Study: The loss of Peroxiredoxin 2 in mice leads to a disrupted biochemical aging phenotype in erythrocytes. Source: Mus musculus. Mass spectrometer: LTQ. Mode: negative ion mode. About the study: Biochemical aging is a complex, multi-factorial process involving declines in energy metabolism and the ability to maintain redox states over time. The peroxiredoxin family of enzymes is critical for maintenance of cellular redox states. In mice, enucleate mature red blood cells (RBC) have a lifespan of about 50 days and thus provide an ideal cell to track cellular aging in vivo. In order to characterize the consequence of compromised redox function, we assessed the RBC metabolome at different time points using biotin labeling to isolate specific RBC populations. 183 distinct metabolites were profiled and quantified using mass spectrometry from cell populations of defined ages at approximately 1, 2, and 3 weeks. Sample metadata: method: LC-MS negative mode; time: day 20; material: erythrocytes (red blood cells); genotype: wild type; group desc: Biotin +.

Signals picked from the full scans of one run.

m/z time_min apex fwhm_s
349.4 4.15 1.5e3 3
411.3 4.15 1.4e3 7
342.8 4.16 2.5e3 4
398.5 4.16 1.7e3 8
454.8 4.16 1.7e3 6
564.8 4.16 1.6e3 3
414.7 4.16 1.5e3 7
487.0 4.16 1.4e3 4
313.2 4.16 5.3e3 5
543.4 4.16 1.6e3 4
552.6 4.16 1.5e3 4
483.0 4.16 1.4e3 2
542.5 4.16 1.3e3 4
519.5 4.16 1.3e3 3
657.0 4.16 1.3e3 2
162.1 4.17 7.9e3 3
249.2 4.17 2.3e3 6
353.3 4.17 2.1e3 11
259.0 4.17 2.0e3 5
484.9 4.17 1.7e3 5
236.2 4.17 1.6e3 7
628.4 4.17 1.4e3 5
363.0 4.18 2.5e3 6
376.5 4.18 2.0e3 4
352.8 4.18 1.7e3 2
308.4 4.18 1.6e3 4
608.6 4.18 1.4e3 3
478.0 4.19 1.7e3 4
481.9 4.19 1.5e3 4
476.3 4.19 1.4e3 4
524.8 4.19 1.4e3 3
493.3 4.19 1.3e3 2
286.7 4.19 2.6e3 1
314.3 4.19 1.9e3 4
355.0 4.19 1.9e3 6
564.0 4.19 1.6e3 4
377.9 4.19 1.4e3 3
654.9 4.19 1.4e3 4
237.2 4.20 2.7e3 5
517.5 4.20 1.9e3 4
